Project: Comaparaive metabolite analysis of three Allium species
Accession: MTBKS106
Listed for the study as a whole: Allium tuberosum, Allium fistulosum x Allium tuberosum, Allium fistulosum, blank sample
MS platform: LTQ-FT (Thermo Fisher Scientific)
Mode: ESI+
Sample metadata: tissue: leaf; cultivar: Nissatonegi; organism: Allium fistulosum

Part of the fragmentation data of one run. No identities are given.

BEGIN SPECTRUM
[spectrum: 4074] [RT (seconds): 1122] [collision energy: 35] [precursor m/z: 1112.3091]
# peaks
(1094.471,100)
(1093.344,90)
(950.207,15)
END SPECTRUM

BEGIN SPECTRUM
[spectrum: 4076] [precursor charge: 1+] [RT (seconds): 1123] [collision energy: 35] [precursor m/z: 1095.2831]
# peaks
(538.480,100)
END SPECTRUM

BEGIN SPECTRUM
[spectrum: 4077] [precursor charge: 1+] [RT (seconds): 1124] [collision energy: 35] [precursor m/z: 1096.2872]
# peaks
(951.243,100)
(994.978,52)
(1038.333,45)
(716.422,39)
(833.198,29)
(831.822,27)
(464.164,27)
(912.287,21)
(387.387,19)
END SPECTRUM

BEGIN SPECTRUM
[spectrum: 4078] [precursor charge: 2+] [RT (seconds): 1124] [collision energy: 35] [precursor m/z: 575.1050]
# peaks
(463.094,100)
(486.914,43)
(287.092,33)
(406.016,20)
(687.143,20)
(986.999,19)
(507.048,18)
(525.186,16)
(678.014,16)
(810.962,16)
END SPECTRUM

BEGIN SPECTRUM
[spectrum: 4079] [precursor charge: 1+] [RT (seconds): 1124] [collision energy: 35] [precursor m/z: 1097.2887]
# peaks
(589.077,100)
(913.494,87)
(950.703,62)
(831.971,46)
(1080.373,43)
(609.191,27)
(877.356,18)
(771.840,14)
END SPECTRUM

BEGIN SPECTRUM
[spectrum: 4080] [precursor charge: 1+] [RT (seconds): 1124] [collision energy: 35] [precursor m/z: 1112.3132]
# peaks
(797.991,100)
END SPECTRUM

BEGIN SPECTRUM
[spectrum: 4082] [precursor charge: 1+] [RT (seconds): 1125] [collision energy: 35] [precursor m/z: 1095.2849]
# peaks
(1051.239,100)
END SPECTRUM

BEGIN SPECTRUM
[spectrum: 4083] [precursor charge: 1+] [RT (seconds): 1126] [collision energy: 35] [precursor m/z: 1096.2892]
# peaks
(911.533,100)
(602.287,98)
(857.747,87)
(463.026,60)
(1006.152,54)
(771.081,47)
(633.237,33)
(772.032,16)
END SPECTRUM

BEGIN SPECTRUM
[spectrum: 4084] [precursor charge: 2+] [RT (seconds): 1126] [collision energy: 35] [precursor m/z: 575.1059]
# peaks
(463.065,100)
(287.024,30)
(487.055,28)
(406.044,26)
(507.048,24)
(987.082,23)
(686.954,22)
(677.996,20)
(525.036,17)
(810.997,16)
END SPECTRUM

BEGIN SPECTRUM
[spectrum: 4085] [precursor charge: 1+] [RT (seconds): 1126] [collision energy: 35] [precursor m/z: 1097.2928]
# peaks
(913.389,100)
(1060.796,79)
(831.602,51)
(980.630,43)
(805.296,37)
(682.412,35)
(537.440,34)
(548.709,33)
(604.128,30)
(912.473,30)
END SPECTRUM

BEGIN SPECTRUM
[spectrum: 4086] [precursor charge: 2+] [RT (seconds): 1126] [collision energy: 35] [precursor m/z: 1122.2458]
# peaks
(989.886,100)
(877.989,34)
(890.045,29)
(990.909,20)
(777.873,15)
(757.714,9)
(665.909,7)
(778.966,7)
(891.050,7)
(677.991,6)
END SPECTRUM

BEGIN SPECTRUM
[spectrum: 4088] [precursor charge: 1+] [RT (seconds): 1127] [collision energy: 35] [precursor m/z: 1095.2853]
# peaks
(744.388,100)
(933.380,37)
(683.496,30)
(771.223,23)
END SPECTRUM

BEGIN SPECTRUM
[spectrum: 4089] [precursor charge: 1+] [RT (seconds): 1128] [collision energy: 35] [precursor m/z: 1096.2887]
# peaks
(463.405,100)
(918.538,61)
(837.816,51)
(995.304,45)
(770.916,10)
(470.924,10)
END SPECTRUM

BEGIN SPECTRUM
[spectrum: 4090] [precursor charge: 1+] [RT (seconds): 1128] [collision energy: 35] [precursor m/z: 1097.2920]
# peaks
(1033.492,100)
(1055.261,95)
(917.151,47)
(912.153,41)
(870.347,39)
(464.190,38)
(1078.202,35)
(1049.419,34)
(897.144,33)
(956.727,17)
END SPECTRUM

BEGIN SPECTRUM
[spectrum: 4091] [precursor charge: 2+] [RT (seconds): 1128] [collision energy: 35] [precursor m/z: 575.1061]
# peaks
(463.091,100)
(486.832,38)
(287.136,34)
(506.825,27)
(405.934,26)
(686.855,26)
(811.001,24)
(524.960,20)
(986.956,20)
(677.915,16)
END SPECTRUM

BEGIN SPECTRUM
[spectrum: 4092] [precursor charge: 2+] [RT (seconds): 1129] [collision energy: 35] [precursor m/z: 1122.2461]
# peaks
(989.971,100)
(889.969,29)
(877.895,23)
(990.869,20)
(777.966,18)
(890.866,10)
(878.996,8)
(766.313,7)
(790.005,6)
(686.873,5)
END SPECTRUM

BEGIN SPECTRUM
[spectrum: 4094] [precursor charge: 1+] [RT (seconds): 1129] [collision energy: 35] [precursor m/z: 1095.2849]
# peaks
(715.514,100)
(463.389,44)
END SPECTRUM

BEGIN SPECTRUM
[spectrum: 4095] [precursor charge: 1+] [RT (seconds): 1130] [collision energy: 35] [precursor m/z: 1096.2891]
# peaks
(463.020,100)
(770.840,86)
(771.723,53)
(624.866,40)
(667.061,33)
(912.849,17)
(573.218,9)
(933.223,6)
(462.410,6)
END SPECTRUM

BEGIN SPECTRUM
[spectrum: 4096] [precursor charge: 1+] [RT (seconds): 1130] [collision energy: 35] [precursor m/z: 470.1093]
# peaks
(380.061,100)
(251.119,58)
(340.952,54)
(394.978,3)
(211.089,3)
END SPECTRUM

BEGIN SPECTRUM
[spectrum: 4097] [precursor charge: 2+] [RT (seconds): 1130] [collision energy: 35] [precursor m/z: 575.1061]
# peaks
(463.097,100)
(406.049,33)
(486.896,32)
(287.091,31)
(687.065,20)
(525.068,20)
(523.012,18)
(811.070,18)
(986.966,18)
(507.104,17)
END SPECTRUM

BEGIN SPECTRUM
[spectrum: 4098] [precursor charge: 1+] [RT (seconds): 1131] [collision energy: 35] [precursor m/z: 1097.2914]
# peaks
(870.392,100)
(1080.518,79)
(604.126,68)
(463.374,61)
(912.620,51)
(771.595,47)
END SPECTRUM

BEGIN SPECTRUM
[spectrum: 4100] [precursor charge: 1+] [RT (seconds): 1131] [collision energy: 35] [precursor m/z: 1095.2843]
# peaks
(911.383,100)
(881.044,85)
(449.276,43)
(1035.554,36)
(853.333,33)
(1077.143,30)
END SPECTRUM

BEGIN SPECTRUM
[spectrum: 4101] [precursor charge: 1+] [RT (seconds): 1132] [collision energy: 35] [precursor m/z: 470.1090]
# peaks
(380.037,100)
(340.947,59)
(251.099,57)
(211.069,3)
END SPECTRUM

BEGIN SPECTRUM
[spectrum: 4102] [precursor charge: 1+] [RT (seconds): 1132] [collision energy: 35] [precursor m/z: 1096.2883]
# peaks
(464.107,100)
(463.214,85)
(933.689,43)
(931.391,29)
(539.514,25)
(912.679,19)
(625.195,10)
(772.310,8)
END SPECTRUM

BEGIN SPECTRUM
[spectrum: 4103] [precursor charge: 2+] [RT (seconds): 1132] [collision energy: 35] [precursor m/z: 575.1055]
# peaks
(463.107,100)
(405.937,39)
(486.890,38)
(287.047,36)
(525.067,25)
(687.057,24)
(522.918,22)
(987.058,20)
(810.993,19)
(507.001,15)
END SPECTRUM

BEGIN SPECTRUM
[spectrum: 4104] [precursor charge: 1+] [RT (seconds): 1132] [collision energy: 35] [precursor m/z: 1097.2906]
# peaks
(902.174,100)
(465.139,94)
(588.851,86)
(1035.386,85)
(1060.151,68)
(913.381,51)
(831.265,29)
END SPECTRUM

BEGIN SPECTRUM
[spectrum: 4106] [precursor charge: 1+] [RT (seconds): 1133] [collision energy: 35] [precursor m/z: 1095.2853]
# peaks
(353.486,100)
END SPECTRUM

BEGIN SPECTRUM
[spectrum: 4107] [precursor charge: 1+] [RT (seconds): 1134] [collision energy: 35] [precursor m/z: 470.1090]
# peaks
(380.036,100)
(340.946,68)
(251.096,59)
(211.070,4)
(395.092,4)
END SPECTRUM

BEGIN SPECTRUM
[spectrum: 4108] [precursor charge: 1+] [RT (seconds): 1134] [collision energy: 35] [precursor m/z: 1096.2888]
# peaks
(463.206,100)
(464.265,76)
(771.080,26)
END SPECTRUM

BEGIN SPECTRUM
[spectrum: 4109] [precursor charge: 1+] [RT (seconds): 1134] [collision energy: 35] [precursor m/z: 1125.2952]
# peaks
(1066.678,100)
(1067.632,61)
(1106.850,20)
(1107.641,19)
(996.608,13)
(1062.534,10)
(995.682,10)
(679.867,5)
(541.983,4)
(968.068,3)
END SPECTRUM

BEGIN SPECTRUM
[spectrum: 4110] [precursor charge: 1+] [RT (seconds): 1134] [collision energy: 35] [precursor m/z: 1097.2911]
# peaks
(574.275,100)
(913.154,80)
(996.672,51)
(477.544,41)
END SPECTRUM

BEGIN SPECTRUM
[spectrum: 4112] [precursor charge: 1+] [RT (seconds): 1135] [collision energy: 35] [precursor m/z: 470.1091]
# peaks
(380.063,100)
(251.031,63)
(340.895,63)
(211.086,3)
END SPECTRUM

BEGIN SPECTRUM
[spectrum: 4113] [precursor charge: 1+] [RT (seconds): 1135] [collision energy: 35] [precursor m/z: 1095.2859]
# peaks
(463.155,100)
(770.630,20)
(1077.058,17)
(1033.538,12)
END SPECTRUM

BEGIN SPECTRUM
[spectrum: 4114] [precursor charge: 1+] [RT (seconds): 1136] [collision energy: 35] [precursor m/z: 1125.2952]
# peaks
(1066.519,100)
(1067.651,93)
(1106.808,25)
(1107.683,23)
(996.731,17)
(899.967,12)
(1039.570,10)
(1023.630,8)
(1063.646,5)
(864.809,5)
END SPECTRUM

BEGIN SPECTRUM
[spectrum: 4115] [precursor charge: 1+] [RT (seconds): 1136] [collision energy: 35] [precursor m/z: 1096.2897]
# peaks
(1018.691,100)
(1081.435,41)
(830.276,37)
(359.150,23)
(739.279,21)
(772.023,21)
(912.752,20)
(661.307,20)
(539.606,8)
END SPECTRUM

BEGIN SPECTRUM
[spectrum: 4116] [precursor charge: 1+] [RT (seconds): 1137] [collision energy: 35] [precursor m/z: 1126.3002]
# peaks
(1067.744,100)
(1108.747,44)
(1107.820,41)
(996.699,19)
(825.361,19)
(1068.828,18)
(1097.668,15)
(858.726,15)
(927.280,15)
(958.705,15)
END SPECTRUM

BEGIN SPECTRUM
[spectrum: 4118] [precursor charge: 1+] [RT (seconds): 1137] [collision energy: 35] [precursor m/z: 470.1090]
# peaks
(380.053,100)
(251.113,61)
(340.965,57)
(211.035,4)
(395.038,3)
END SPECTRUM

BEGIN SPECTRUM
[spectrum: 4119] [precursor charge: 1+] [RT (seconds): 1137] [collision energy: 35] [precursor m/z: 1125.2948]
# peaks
(1066.650,100)
(1067.699,44)
(1106.726,34)
(996.491,10)
(972.269,8)
(1096.668,8)
(1107.710,7)
(865.498,6)
(969.483,6)
(1023.418,5)
END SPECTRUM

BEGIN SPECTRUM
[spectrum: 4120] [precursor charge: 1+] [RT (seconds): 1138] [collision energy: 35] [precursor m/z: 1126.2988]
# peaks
(1067.547,100)
(1107.711,27)
(1068.639,23)
(1108.873,22)
(1098.944,15)
(1041.319,14)
(1066.695,13)
(1039.389,11)
(770.486,10)
(968.397,8)
END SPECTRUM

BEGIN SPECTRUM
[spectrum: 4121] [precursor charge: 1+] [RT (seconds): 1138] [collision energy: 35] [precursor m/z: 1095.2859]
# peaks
(901.205,100)
(771.187,69)
(463.344,19)
END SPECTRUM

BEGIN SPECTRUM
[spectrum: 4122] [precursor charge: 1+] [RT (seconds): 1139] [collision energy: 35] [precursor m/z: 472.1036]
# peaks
(382.174,100)
(342.948,89)
(253.096,62)
(380.102,55)
(251.067,48)
(381.311,27)
(342.193,21)
(252.082,14)
(340.934,8)
(454.155,5)
END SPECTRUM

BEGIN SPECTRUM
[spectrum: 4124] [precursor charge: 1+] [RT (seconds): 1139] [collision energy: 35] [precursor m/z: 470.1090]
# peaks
(380.012,100)
(340.941,67)
(251.127,66)
(211.078,4)
(395.128,3)
END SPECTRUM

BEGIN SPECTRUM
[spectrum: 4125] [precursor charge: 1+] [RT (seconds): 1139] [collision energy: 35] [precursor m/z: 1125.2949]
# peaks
(1066.601,100)
(1067.663,70)
(1106.654,35)
(1107.696,31)
(1096.350,8)
(995.476,6)
(1085.677,6)
(865.199,4)
(1039.312,4)
END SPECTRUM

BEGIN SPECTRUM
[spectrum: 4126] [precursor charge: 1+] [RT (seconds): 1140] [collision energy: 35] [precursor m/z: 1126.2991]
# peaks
(1067.516,100)
(1068.703,33)
(1107.521,30)
(1064.671,8)
(1039.844,7)
(1108.536,6)
(1082.442,5)
(1097.977,5)
(589.826,5)
(1084.029,5)
END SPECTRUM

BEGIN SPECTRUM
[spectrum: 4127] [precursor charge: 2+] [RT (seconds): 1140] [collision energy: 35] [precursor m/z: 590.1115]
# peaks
(463.015,100)
(287.110,34)
(501.899,32)
(420.948,23)
(717.052,21)
(554.978,21)
(523.013,15)
(537.054,13)
(841.050,12)
(1017.060,11)
END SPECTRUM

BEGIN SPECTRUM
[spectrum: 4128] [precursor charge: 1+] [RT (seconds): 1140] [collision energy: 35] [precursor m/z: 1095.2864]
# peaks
(770.591,100)
(1076.549,44)
(491.012,36)
(933.324,25)
(463.286,23)
END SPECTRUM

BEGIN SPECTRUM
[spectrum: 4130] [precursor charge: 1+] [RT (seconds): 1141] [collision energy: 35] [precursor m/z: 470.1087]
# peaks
(380.043,100)
(251.091,66)
(340.878,60)
(211.035,4)
END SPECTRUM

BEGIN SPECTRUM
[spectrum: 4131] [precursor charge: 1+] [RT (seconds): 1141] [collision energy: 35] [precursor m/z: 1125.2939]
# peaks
(1066.681,100)
(1067.701,36)
(1106.729,30)
(1107.820,18)
(1038.714,10)
(1065.507,7)
(995.744,3)
END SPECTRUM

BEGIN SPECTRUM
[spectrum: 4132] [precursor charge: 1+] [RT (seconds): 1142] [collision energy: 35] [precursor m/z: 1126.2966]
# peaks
(1067.585,100)
(1107.584,39)
(1097.765,30)
(1066.454,30)
(1068.509,16)
(1108.540,11)
(901.661,11)
(1098.572,10)
(864.312,9)
(463.148,7)
END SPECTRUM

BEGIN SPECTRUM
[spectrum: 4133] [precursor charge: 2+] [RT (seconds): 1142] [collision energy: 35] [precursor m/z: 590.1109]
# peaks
(463.032,100)
(287.180,36)
(501.863,34)
(420.958,33)
(1017.042,21)
(716.934,19)
(555.082,19)
(537.035,17)
(841.035,16)
(522.895,14)
END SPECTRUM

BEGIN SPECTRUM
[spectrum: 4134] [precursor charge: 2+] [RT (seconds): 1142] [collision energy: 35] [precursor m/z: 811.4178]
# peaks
(736.552,100)
(679.843,32)
(680.612,30)
(788.101,22)
(737.496,21)
(1164.526,17)
(722.643,16)
(666.074,14)
(1165.539,11)
(793.215,9)
END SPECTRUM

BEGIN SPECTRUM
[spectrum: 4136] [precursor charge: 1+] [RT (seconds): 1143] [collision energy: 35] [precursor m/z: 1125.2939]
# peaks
(1066.575,100)
(1067.666,45)
(1106.671,20)
(1107.806,12)
(995.393,7)
(1038.754,7)
(996.712,4)
(1022.640,3)
(1096.769,3)
END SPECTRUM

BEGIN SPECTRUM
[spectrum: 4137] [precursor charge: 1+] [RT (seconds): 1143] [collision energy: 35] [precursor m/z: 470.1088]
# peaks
(380.032,100)
(251.023,66)
(340.914,58)
(395.010,3)
(211.095,3)
END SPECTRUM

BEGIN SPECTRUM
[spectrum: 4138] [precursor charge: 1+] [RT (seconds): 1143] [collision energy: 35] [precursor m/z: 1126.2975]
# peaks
(1067.736,100)
(1068.836,33)
(1107.590,26)
(1066.897,19)
(1108.716,11)
(996.507,5)
(1086.159,4)
(883.296,4)
(995.900,3)
(1040.057,3)
END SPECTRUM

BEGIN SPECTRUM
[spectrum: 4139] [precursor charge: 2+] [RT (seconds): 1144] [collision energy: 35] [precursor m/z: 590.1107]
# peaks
(463.063,100)
(287.137,43)
(501.981,37)
(717.102,33)
(420.954,26)
(555.162,25)
(840.999,21)
(1016.911,20)
(537.129,17)
(523.029,11)
END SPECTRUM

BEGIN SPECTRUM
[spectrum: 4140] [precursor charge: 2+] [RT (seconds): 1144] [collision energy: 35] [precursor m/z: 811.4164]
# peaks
(736.577,100)
(680.116,48)
(737.490,19)
(788.144,18)
(1164.557,17)
(722.658,15)
(1165.485,11)
(681.009,10)
(665.869,7)
(793.578,7)
END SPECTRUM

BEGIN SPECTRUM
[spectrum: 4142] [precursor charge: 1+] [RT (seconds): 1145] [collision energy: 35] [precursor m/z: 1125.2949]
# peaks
(1066.689,100)
(1067.815,34)
(1106.631,24)
(1066.034,14)
(995.673,12)
(1107.774,10)
(1096.582,6)
(1039.761,4)
(864.449,3)
END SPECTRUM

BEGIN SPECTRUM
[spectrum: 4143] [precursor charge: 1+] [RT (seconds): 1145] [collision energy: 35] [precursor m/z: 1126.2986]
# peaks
(1067.563,100)
(1107.718,41)
(1068.582,20)
(1108.796,9)
(996.322,7)
(1039.667,7)
(1078.059,4)
END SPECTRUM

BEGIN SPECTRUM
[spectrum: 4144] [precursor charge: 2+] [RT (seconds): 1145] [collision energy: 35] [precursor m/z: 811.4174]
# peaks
(736.614,100)
(680.064,45)
(788.075,17)
(1164.558,16)
(737.558,14)
(1165.558,9)
(681.033,8)
(793.154,8)
(723.170,8)
(722.439,7)
END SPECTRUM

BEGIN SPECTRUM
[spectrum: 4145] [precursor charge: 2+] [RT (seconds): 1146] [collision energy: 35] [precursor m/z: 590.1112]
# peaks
(463.108,100)
(287.071,38)
(501.915,35)
(716.829,28)
(421.108,25)
(554.997,22)
(1016.955,21)
(537.079,16)
(841.056,16)
(523.026,15)
END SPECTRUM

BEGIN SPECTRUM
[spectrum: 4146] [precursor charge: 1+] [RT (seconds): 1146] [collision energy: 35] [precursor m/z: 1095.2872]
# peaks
(319.031,100)
(998.872,42)
(537.509,40)
(829.428,31)
(882.984,28)
(933.272,23)
END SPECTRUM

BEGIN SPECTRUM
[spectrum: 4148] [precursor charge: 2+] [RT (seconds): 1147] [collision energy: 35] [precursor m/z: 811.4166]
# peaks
(736.581,100)
(679.824,25)
(680.460,20)
(737.492,17)
(788.111,16)
(1164.563,15)
(722.598,14)
(666.110,11)
(1165.554,9)
(681.171,8)
END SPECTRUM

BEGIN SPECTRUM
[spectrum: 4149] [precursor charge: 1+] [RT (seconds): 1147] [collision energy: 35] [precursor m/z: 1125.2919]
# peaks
(1066.653,100)
(1067.607,31)
(1106.695,28)
(1065.975,22)
(995.526,9)
(1107.563,8)
(996.536,3)
END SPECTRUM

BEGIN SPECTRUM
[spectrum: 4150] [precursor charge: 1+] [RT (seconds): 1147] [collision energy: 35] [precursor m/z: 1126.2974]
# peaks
(1067.580,100)
(1107.703,24)
(1068.614,16)
(1066.539,15)
(1097.580,9)
(996.763,8)
(1108.851,6)
(1039.755,3)
END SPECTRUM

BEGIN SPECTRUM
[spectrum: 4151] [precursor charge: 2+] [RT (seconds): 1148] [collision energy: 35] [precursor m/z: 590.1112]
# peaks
(463.063,100)
(287.150,40)
(501.862,38)
(421.006,37)
(716.977,31)
(840.887,26)
(575.110,20)
(536.912,20)
(554.984,20)
(508.862,16)
END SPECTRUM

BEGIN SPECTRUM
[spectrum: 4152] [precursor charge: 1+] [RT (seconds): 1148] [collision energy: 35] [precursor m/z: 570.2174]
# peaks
(541.575,100)
(372.877,30)
(561.606,14)
(355.064,11)
(539.642,10)
(491.910,7)
(482.950,6)
(481.706,5)
(506.540,5)
(551.544,5)
END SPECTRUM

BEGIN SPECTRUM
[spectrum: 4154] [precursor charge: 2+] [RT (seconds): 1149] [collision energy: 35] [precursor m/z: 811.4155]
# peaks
(736.366,100)
(737.051,95)
(680.109,80)
(788.138,32)
(1164.519,26)
(665.990,21)
(722.634,20)
(1165.507,18)
(1065.461,12)
(793.135,11)
END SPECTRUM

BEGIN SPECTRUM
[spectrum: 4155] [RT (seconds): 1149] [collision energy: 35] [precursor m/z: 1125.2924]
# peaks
(1066.643,100)
(1106.787,30)
(1067.704,26)
(1107.678,9)
(995.051,5)
(1038.637,4)
(995.757,4)
(864.745,4)
END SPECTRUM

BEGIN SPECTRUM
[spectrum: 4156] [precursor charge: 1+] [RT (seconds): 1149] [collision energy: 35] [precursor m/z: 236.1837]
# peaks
(166.150,100)
(86.086,69)
(87.073,40)
(151.107,10)
(221.062,4)
END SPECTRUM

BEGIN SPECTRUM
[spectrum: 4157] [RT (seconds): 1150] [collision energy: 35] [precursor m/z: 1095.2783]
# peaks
(1065.171,100)
(997.602,97)
(939.712,78)
END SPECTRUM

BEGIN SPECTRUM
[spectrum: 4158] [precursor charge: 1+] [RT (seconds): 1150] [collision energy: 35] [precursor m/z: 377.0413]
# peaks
(308.959,100)
(243.125,41)
(307.973,34)
(359.243,9)
END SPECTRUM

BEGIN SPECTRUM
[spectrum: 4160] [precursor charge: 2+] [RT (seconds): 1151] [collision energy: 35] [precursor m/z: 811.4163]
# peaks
(736.605,100)
(679.896,28)
(680.562,28)
(788.146,18)
(737.528,16)
(1164.503,16)
(722.608,15)
(666.074,13)
(1165.577,11)
(1065.600,8)
END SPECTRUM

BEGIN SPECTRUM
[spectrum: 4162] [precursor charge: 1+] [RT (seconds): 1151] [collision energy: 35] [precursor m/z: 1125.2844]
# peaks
(1066.544,100)
(1067.640,24)
(1106.511,21)
(1107.787,7)
(995.801,5)
(1107.174,3)
(1096.812,3)
END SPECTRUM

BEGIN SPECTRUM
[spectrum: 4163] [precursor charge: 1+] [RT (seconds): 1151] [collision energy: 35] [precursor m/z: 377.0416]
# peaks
(309.009,100)
(308.004,31)
(243.128,15)
(359.218,3)
END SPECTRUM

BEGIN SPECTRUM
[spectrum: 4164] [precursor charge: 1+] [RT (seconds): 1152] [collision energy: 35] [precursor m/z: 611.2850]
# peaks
(449.203,100)
(398.223,97)
(397.283,51)
(448.265,49)
(578.272,34)
(450.206,21)
(399.266,17)
(195.119,16)
(437.125,12)
(366.222,12)
END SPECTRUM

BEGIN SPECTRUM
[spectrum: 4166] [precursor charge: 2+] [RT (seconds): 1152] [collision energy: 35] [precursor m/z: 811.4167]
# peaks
(736.614,100)
(680.115,50)
(737.485,22)
(1164.557,19)
(788.527,14)
(722.659,14)
(787.824,10)
(1165.529,9)
(665.897,9)
(681.090,8)
END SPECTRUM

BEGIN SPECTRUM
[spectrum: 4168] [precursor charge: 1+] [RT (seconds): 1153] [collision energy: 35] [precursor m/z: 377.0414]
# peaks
(309.047,100)
(308.031,39)
(243.126,5)
END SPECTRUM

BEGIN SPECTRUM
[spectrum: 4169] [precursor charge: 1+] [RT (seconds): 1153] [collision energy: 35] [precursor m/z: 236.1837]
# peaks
(166.077,100)
(86.079,77)
(87.060,40)
(151.091,6)
(221.082,4)
END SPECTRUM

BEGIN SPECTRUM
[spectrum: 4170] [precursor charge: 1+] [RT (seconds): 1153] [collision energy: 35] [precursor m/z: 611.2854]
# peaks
(398.268,100)
(449.268,89)
(397.257,39)
(448.259,37)
(578.233,32)
(450.261,15)
(399.360,14)
(195.124,11)
(437.193,11)
(366.267,10)
END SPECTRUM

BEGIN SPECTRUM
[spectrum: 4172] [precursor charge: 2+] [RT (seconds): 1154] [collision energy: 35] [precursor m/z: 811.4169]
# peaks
(736.610,100)
(680.133,44)
(737.508,22)
(1164.589,16)
(666.030,11)
(787.862,10)
(788.538,10)
(723.005,10)
(1165.592,9)
(681.106,9)
END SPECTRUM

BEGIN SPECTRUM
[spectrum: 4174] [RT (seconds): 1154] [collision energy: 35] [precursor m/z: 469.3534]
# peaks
(380.067,100)
(251.248,67)
(341.118,59)
(451.107,58)
(454.077,50)
(454.992,50)
(353.058,40)
(321.169,30)
(352.305,28)
(412.358,26)
END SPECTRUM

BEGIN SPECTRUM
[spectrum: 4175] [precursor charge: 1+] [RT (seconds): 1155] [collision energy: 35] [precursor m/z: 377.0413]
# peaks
(309.048,100)
(308.031,36)
END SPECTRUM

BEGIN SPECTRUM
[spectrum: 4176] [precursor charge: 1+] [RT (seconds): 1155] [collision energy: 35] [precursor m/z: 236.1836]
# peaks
(166.093,100)
(86.082,74)
(87.065,42)
(151.134,11)
(221.040,4)
END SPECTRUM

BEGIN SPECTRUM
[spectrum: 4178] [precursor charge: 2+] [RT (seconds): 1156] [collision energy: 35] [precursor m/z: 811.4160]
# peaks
(736.620,100)
(679.822,27)
(680.556,25)
(1164.562,16)
(737.528,14)
(788.614,12)
(787.859,11)
(1165.531,10)
(723.078,8)
(722.381,7)
END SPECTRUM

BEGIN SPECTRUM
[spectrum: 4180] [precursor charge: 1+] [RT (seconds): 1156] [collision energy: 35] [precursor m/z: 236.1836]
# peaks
(166.187,100)
(86.120,86)
(87.119,45)
(151.095,9)
(221.102,4)
END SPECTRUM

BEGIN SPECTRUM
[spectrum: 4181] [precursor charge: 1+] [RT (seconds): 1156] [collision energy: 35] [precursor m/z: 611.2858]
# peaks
(449.247,100)
(398.279,94)
(397.353,52)
(448.232,48)
(578.287,32)
(450.230,19)
(399.327,14)
(437.189,12)
(366.229,12)
(195.069,12)
END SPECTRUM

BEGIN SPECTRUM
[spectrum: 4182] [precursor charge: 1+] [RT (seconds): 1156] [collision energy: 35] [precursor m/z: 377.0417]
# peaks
(308.926,100)
(307.968,31)
END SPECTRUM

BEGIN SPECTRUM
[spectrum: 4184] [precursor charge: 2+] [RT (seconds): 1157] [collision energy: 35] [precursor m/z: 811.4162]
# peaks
(736.310,100)
(736.987,99)
(679.860,49)
(680.521,41)
(1164.564,31)
(788.080,24)
(666.089,24)
(722.625,23)
(1165.576,18)
(801.806,12)
END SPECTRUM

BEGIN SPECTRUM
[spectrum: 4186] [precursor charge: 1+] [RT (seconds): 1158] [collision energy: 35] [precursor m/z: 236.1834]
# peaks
(166.068,100)
(151.139,7)
END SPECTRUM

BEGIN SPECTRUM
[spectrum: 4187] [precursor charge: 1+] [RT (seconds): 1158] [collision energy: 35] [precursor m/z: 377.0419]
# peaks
(309.002,100)
(308.061,30)
END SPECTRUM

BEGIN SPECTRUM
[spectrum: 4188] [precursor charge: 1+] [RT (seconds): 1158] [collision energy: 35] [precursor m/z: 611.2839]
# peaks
(449.256,100)
(398.300,100)
(397.280,44)
(448.251,41)
(578.269,31)
(399.288,18)
(450.326,14)
(366.256,14)
(195.053,13)
(437.198,12)
END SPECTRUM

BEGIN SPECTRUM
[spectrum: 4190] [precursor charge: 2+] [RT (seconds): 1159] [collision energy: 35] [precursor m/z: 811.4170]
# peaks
(736.619,100)
(680.516,27)
(679.885,25)
(788.134,18)
(1164.560,16)
(737.553,16)
(722.669,11)
(666.097,11)
(1165.543,10)
(1221.554,7)
END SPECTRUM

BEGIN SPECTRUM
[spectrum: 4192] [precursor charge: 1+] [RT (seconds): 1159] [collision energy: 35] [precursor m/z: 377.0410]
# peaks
(308.943,100)
(307.976,37)
END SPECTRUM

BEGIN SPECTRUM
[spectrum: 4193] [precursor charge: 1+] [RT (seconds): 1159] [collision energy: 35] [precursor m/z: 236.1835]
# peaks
(166.076,100)
(86.086,82)
(151.153,11)
(221.148,4)
END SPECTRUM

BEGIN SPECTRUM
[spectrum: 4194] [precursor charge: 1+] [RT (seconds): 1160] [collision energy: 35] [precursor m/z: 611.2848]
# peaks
(449.221,100)
(398.261,97)
(397.308,47)
(448.208,44)
(578.290,33)
(450.346,22)
(399.325,19)
(366.280,14)
(195.094,14)
(437.260,14)
END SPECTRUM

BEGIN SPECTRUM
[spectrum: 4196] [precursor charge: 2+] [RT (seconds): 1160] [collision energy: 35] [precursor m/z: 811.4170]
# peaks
(736.302,100)
(736.903,85)
(679.854,52)
(680.545,47)
(788.124,29)
(1164.538,28)
(737.556,27)
(722.678,23)
(666.084,20)
(1165.570,16)
END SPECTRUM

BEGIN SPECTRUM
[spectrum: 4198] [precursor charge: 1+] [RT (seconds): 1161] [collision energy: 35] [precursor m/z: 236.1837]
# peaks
(166.096,100)
(86.094,74)
(87.113,44)
(151.150,9)
(221.186,4)
END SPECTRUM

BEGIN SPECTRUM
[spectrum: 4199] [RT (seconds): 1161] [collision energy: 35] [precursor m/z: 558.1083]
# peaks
(468.084,100)
(428.996,36)
(339.063,31)
(462.234,20)
(471.503,16)
(393.026,10)
(483.031,7)
(546.653,6)
(503.222,4)
(450.107,4)
END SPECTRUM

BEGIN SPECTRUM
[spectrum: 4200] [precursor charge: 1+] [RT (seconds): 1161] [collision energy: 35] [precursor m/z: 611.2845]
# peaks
(449.211,100)
(398.218,99)
(397.253,40)
(448.170,37)
(578.274,28)
(450.227,22)
(399.277,22)
(437.159,14)
(195.132,12)
(579.256,11)
END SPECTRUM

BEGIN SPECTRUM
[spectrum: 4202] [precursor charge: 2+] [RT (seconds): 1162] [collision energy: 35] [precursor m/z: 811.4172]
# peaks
(736.622,100)
(679.791,25)
(680.411,23)
(788.087,19)
(1164.567,16)
(737.514,13)
(666.029,12)
(1165.566,9)
(681.089,8)
(723.068,8)
END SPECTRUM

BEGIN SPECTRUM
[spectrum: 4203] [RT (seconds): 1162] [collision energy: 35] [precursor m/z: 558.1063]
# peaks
(468.031,100)
(429.004,41)
(339.046,39)
(471.501,18)
(462.156,14)
(393.011,12)
(483.006,7)
(450.181,5)
(546.966,4)
(321.076,4)
END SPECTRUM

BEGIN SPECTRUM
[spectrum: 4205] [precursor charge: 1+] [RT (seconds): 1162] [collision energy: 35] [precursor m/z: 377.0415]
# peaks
(309.010,100)
(307.982,32)
(361.083,3)
END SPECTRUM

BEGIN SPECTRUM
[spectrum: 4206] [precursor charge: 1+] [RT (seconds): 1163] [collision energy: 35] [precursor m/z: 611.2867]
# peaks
(398.237,100)
(449.180,94)
(448.206,43)
(397.218,41)
(578.289,28)
(450.288,19)
(399.249,16)
(437.154,12)
(195.077,12)
(366.231,11)
END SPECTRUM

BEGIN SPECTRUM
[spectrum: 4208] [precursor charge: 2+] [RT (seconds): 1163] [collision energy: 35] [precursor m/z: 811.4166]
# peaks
(736.587,100)
(680.107,55)
(788.108,20)
(737.489,18)
(1164.580,16)
(666.165,15)
(722.637,15)
(1165.596,9)
(793.615,9)
(681.080,9)
END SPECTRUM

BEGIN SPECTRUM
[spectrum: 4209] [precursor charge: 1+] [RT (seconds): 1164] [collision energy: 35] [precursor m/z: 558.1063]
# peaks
(468.017,100)
(339.125,42)
(428.951,34)
(462.224,26)
(471.478,25)
(393.153,13)
(482.983,8)
(546.975,6)
(465.870,5)
(546.360,5)
END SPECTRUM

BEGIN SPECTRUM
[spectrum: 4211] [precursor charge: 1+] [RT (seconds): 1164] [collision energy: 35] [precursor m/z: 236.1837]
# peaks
(166.098,100)
(86.112,80)
(87.124,46)
(151.043,10)
END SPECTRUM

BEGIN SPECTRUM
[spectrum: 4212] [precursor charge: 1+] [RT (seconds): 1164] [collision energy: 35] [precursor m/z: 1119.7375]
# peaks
(1092.344,100)
(763.506,47)
(942.025,41)
(1055.767,16)
(942.822,15)
(625.398,12)
(601.948,8)
END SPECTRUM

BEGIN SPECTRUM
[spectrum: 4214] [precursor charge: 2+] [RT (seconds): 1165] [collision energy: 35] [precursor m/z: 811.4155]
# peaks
(736.607,100)
(680.086,48)
(737.484,19)
(1164.517,16)
(722.662,16)
(788.669,9)
(1165.577,9)
(787.860,9)
(681.005,8)
(665.834,7)
END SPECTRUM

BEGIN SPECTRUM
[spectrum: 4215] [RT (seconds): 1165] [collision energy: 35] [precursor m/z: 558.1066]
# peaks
(468.074,100)
(338.982,44)
(429.046,44)
(471.507,33)
(462.164,32)
(393.141,11)
(482.876,10)
(503.186,9)
(546.452,6)
(450.225,5)
END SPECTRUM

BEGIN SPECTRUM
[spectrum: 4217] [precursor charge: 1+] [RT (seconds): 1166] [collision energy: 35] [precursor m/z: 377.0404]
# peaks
(308.977,100)
(308.001,35)
END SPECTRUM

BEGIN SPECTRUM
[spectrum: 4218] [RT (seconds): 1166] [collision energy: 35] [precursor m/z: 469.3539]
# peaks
(451.046,100)
(251.195,71)
(321.188,61)
(454.094,57)
(454.925,51)
(320.123,48)
(340.855,47)
(452.909,45)
(353.139,44)
(425.037,43)
END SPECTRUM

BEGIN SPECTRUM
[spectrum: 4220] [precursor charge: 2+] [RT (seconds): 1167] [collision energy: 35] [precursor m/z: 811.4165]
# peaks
(736.594,100)
(680.106,53)
(1164.535,15)
(737.550,15)
(722.629,14)
(788.678,13)
(666.081,11)
(1165.626,10)
(787.870,9)
(681.070,8)
END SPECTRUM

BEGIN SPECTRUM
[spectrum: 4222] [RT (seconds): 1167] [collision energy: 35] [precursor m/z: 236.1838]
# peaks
(166.096,100)
(86.115,81)
(151.116,8)
(221.190,4)
END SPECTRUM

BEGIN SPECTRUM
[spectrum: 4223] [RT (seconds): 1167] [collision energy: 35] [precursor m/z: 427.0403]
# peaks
(410.964,100)
(278.066,35)
(409.090,14)
(410.159,13)
(385.783,10)
(411.948,9)
(381.063,8)
(395.189,8)
(408.360,7)
(366.859,7)
END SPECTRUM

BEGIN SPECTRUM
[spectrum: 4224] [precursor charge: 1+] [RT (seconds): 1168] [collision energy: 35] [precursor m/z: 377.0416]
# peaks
(309.001,100)
(307.985,32)
(360.984,3)
END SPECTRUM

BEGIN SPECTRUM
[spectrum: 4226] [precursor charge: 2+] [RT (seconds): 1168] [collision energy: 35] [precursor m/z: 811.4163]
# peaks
(736.566,100)
(679.862,30)
(680.534,24)
(737.459,19)
(788.116,17)
(1164.560,17)
(722.656,12)
(666.040,11)
(793.197,9)
(1165.594,8)
END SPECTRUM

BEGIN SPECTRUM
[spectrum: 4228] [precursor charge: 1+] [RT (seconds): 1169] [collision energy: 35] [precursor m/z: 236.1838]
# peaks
(166.083,100)
(86.100,85)
(151.095,8)
(221.104,4)
END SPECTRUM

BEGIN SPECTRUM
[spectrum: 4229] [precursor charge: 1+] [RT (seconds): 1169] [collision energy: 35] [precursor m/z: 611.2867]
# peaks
(398.218,100)
(449.200,96)
(448.179,39)
(397.226,38)
(578.281,28)
(450.180,22)
(399.204,19)
(437.171,14)
(366.262,12)
(195.028,11)
END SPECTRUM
